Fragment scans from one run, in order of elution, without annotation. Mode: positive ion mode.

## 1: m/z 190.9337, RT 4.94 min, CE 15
105.035 100
106.068 29
107.048 27
113.965 23
116.056 39
116.932 32
120.091 21
131.086 26
132.907 22
134.907 45
135.078 29
145.068 88
146.036 29
152.900 54
158.095 45
161.093 26
162.006 28
164.011 21
174.926 23

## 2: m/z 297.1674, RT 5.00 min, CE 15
110.988 24
124.989 39
135.983 46
136.044 35
136.932 33
139.035 39
140.919 62
145.065 43
149.909 25
156.980 28
158.097 30
158.928 30
165.023 27
166.945 44
168.864 28
168.942 30
172.959 42
179.939 35
182.011 30
183.112 33
186.029 34
196.914 25
198.871 62
198.934 49
207.177 29
215.001 33
216.886 30
216.990 28
225.061 44
226.064 25
237.080 63
244.019 28
256.138 41
257.879 38
268.054 25
297.165 100

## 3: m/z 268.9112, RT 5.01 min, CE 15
100.930 48
100.954 41
113.939 34
115.054 48
117.903 35
118.921 46
119.085 45
121.067 38
132.902 42
132.907 52
135.080 34
148.922 32
153.071 32
154.007 43
155.077 35
160.970 62
161.065 41
161.997 29
167.918 30
168.916 33
171.096 37
175.073 45
180.939 30
185.907 38
186.891 52
195.094 34
198.930 60
206.177 30
206.973 34
210.074 30
212.882 100
213.045 32
213.169 79
219.063 52
237.184 80
263.990 41

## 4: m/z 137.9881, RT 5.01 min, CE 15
115.054 100

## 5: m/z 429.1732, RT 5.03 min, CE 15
129.071 6
133.131 4
151.112 5
152.174 5
155.064 5
167.074 45
173.832 9
184.212 13
191.079 6
202.041 44
216.059 15
224.911 7
224.919 6
227.084 5
231.807 6
244.053 100
253.141 72
254.068 7
254.099 6
254.142 5
255.076 35
276.717 6
312.352 6
312.897 6
314.202 5
320.799 8
328.803 6
348.312 5
363.712 6
377.866 7
379.384 6
389.911 5
396.049 6
411.967 5
421.971 6
426.836 5

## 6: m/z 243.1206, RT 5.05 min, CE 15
108.996 7
114.951 11
116.934 14
122.098 15
132.904 9
133.099 13
141.042 9
145.965 9
151.926 13
158.942 9
159.081 10
160.090 12
161.028 9
165.023 11
167.073 100
167.077 28
180.080 15
180.085 20
183.899 42
185.879 7
195.972 9
197.999 9
199.912 14
208.072 10
219.871 10
226.046 13

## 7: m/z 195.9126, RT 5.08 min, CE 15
104.900 21
120.953 84
138.889 34
138.965 78
145.015 45
149.073 36
154.035 24
156.978 25
157.050 27
158.966 27
176.899 100
182.109 51

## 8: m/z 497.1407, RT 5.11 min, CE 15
121.099 3
158.943 2
172.067 3
189.939 3
193.165 3
220.169 3
230.770 4
262.288 2
284.181 2
301.191 2
313.200 3
321.109 100
321.230 2
322.112 24
337.855 3
340.207 2
359.915 3
364.929 2
365.982 2
386.454 2
391.268 2
393.392 2
426.807 2
435.873 2
435.922 2
469.845 3

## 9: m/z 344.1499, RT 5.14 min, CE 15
128.072 46
131.046 34
132.904 28
148.924 26
149.905 20
153.023 58
160.078 31
170.999 20
178.035 44
182.997 27
188.859 19
192.918 39
195.117 24
197.086 26
198.863 53
199.002 39
209.871 23
212.028 27
213.760 38
220.023 46
220.926 66
227.071 26
230.071 100
241.058 26
263.899 26
267.085 32
268.308 43
273.160 27
273.168 76
283.844 22
307.856 23
313.927 20
325.651 31
326.203 53
327.841 38
335.723 39

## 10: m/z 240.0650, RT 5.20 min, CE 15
101.977 22
109.032 33
110.975 23
111.961 78
112.922 33
118.931 42
123.081 100
125.042 53
128.985 28
130.827 22
130.969 23
131.072 25
138.002 23
140.873 23
151.076 44
151.973 22
153.024 41
158.064 34
161.028 36
174.899 45
179.140 22
179.781 25
190.030 27
192.886 52
193.055 22
199.993 23
200.025 30
200.052 81
210.169 56
212.848 30

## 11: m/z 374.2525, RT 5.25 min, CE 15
105.069 21
124.072 23
134.074 26
135.119 54
140.988 27
146.060 31
155.016 21
168.920 21
168.995 19
171.057 27
174.969 19
182.014 18
185.106 18
187.997 24
199.018 18
201.889 18
202.791 22
214.181 24
225.852 18
233.988 24
234.919 26
269.778 21
282.108 24
301.054 19
304.908 18
309.175 18
316.990 18
317.105 29
322.400 19
328.137 20
346.973 30
353.846 27
363.993 20
366.700 19
368.116 37
374.256 100

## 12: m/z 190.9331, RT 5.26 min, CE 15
119.104 48
136.055 24
139.038 100
148.015 28
151.009 28
159.011 28
177.051 34

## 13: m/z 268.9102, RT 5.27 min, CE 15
107.049 39
108.051 49
109.103 32
113.973 26
123.036 28
127.010 41
127.982 34
140.945 25
141.071 29
150.909 31
150.916 100
151.935 33
161.129 30
167.922 70
169.048 35
170.059 22
171.063 56
172.032 50
174.903 23
185.001 22
186.000 30
187.008 63
193.084 23
194.908 23
195.121 59
206.154 40
208.072 53
209.935 77
217.016 22
219.000 26
219.020 25
224.841 47
228.031 25
254.940 23
255.083 43
257.064 71

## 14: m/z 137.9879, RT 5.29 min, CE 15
105.082 48
115.058 100
115.338 86
135.512 55

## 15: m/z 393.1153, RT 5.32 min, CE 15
108.038 16
116.095 14
124.952 18
141.019 19
141.058 41
143.072 15
144.072 14
147.988 16
149.025 17
155.074 14
156.083 15
169.030 16
169.984 27
170.058 100
170.066 20
198.012 19
201.054 25
204.110 22
210.028 19
217.077 16
217.084 36
218.083 14
233.262 17
252.161 14
254.007 16
256.991 15
266.853 17
268.816 16
293.987 24
294.174 42
297.110 16
319.060 15
330.955 14
335.807 16
370.980 38
377.234 24

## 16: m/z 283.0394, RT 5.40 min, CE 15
132.903 13
135.103 17
144.099 16
144.105 23
148.074 13
154.981 17
158.897 17
162.881 19
165.005 26
165.036 14
167.035 32
168.994 30
174.857 13
187.043 20
188.010 28
194.051 25
198.929 39
198.934 37
203.038 31
205.094 26
207.877 24
208.008 19
208.864 16
209.875 100
210.130 20
213.102 18
226.927 15
227.128 18
227.885 38
229.104 17
237.029 19
239.090 19
241.079 17
245.903 28
250.901 26
274.148 18

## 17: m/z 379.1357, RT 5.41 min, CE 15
117.071 28
123.115 36
127.007 100
152.063 42
155.061 30
167.019 30
175.148 92
182.101 36
198.002 54
200.029 30
204.124 43
211.074 43
213.971 36
245.135 28
249.891 48
250.828 41
254.148 43
266.928 33
273.799 48
278.795 41
278.803 61
281.828 57
281.995 48
292.292 66
298.104 51
298.803 34
302.826 92
316.006 38
317.072 41
317.097 36
319.086 41
341.137 30
342.836 39
344.769 31
345.175 30
379.137 41

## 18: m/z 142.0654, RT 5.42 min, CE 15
102.954 100

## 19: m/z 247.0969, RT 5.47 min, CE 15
105.071 5
115.054 8
117.072 5
118.941 7
123.046 7
130.909 6
131.049 5
132.904 80
133.149 7
133.911 4
135.062 7
136.049 3
145.067 3
147.914 5
149.907 100
150.908 5
150.915 41
156.964 3
157.065 4
159.083 4
166.937 3
167.916 59
168.924 16
172.892 4
172.925 3
178.031 4
185.926 9
189.027 5
190.934 56
198.930 4
199.929 4
203.087 3
207.153 6
231.000 3
231.844 3
245.045 3

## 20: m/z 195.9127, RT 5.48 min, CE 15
127.007 84
136.049 48
136.933 100
138.964 84
139.905 45
141.072 48
152.984 64
156.018 97
167.087 90

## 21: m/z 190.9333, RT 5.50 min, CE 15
100.105 60
102.963 96
106.066 45
107.051 40
110.009 62
114.954 60
114.984 54
121.015 30
125.831 44
126.098 64
129.167 72
132.062 44
132.070 78
132.904 32
133.116 68
133.964 34
136.125 76
137.092 38
138.076 36
138.964 38
145.896 64
149.105 44
150.046 38
150.920 60
153.056 50
153.077 28
154.926 30
156.863 46
161.879 38
161.962 38
163.817 100
173.129 70
175.095 32
178.007 34
187.803 78

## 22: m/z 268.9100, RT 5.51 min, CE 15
110.952 50
115.054 34
127.056 41
128.064 38
132.903 88
133.982 72
137.057 33
147.012 53
147.984 31
149.906 40
149.912 29
155.072 41
157.103 47
163.142 57
164.924 38
165.986 31
166.934 74
169.100 81
176.899 29
178.926 48
191.034 27
192.025 31
192.875 33
198.928 46
210.881 100
211.062 33
211.881 34
220.864 34
221.091 33
221.759 28
222.884 48
223.194 31
228.023 29
240.106 29
241.088 33
257.130 36

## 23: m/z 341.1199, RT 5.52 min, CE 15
119.088 29
121.051 25
124.113 25
150.099 41
155.089 30
160.993 29
161.028 35
177.972 33
186.145 44
186.987 56
190.828 24
192.024 24
196.109 43
199.151 73
200.823 27
200.920 25
203.098 22
211.043 30
212.952 46
217.879 32
222.168 43
224.802 33
232.132 43
235.070 36
251.015 35
273.165 100
278.116 24
282.147 24
285.919 41
289.835 35
298.137 41
299.025 35
306.888 30
315.180 68
327.173 32

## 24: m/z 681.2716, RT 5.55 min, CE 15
119.012 4
120.016 4
121.994 3
178.049 3
186.044 3
190.010 3
203.050 10
227.179 4
301.040 3
311.045 3
315.125 4
324.982 3
327.702 5
339.969 3
361.066 29
361.075 100
361.895 3
362.070 11
362.080 3
381.060 4
382.036 4
384.039 4
393.683 7
406.867 4
439.094 3
465.420 3
493.112 5
521.150 4
533.303 3
549.123 3
557.053 3
577.701 3
600.224 3
605.195 3
650.363 6
681.275 39

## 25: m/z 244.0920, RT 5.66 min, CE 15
104.058 52
108.084 25
109.015 31
111.962 34
114.046 22
115.054 55
124.009 73
127.041 27
132.909 77
132.973 27
144.883 27
145.067 51
146.075 100
147.047 32
151.008 21
162.987 39
163.114 46
165.023 20
165.998 39
185.908 20
185.921 23
186.129 24
202.042 42
206.952 30
234.168 31

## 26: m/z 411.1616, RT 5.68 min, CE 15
133.101 95
134.991 52
157.103 61
159.117 83
165.978 72
168.928 52
170.965 52
177.061 60
181.104 80
184.006 62
184.111 48
198.898 42
200.967 53
211.097 65
215.093 93
217.029 73
217.157 47
228.877 42
235.130 95
237.130 65
246.959 53
267.095 88
297.229 47
307.145 68
324.020 43
326.783 100
332.089 50
335.142 58
338.960 52
349.131 56
351.166 47
371.160 43
372.080 65
372.803 78
391.178 90
393.977 57

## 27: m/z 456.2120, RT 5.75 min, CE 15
116.946 33
119.087 58
124.994 30
146.988 39
147.046 32
151.011 26
154.997 27
162.040 57
163.112 39
175.110 44
182.058 43
183.976 30
187.004 34
205.126 55
220.017 37
224.903 32
233.028 37
246.980 37
247.134 48
257.132 28
277.132 38
278.176 53
279.176 69
279.192 43
280.181 39
281.166 100
283.091 52
283.181 40
305.953 57
309.064 37
313.091 28
332.104 27
338.045 46
396.111 29
413.437 87
456.210 29

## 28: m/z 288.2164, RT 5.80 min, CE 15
105.071 73
115.053 45
117.069 53
119.084 61
128.060 37
132.982 43
133.060 40
133.101 42
134.978 41
135.047 36
135.120 43
137.061 41
137.130 42
141.069 57
142.075 38
144.052 64
145.101 59
146.106 36
149.905 49
152.106 39
155.087 70
160.051 40
160.118 52
166.082 32
177.053 41
185.134 43
187.148 64
197.131 56
203.071 100
210.875 38
225.095 30
227.142 47
229.143 99
230.005 53
233.085 33
263.173 35

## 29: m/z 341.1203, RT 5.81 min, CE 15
105.072 40
119.085 58
130.082 49
143.085 50
145.105 31
155.055 42
155.091 47
159.118 66
162.115 38
165.021 38
173.997 32
178.058 43
180.011 40
183.118 82
185.031 48
185.059 55
187.073 34
192.093 45
196.978 40
199.152 35
201.165 35
210.018 46
229.119 49
239.182 100
257.150 60
259.303 37
260.148 38
263.077 40
265.054 34
275.113 35
281.151 35
285.187 34
295.153 63
304.130 37
324.123 42
341.120 51

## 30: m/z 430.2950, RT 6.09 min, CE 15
105.069 8
107.086 12
128.061 7
131.082 7
142.936 13
145.068 8
147.166 7
163.113 7
171.008 7
172.121 10
186.052 10
199.027 7
202.959 11
235.099 20
237.116 11
241.090 10
253.184 7
254.117 13
255.156 35
257.151 14
258.962 9
261.053 8
292.069 11
297.000 9
303.129 12
306.097 8
309.156 9
333.168 11
351.084 100
351.314 12
352.085 27
369.125 13
389.234 8
390.238 11
412.205 8
413.193 8

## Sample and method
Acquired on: Waters SYNAPT G2-S
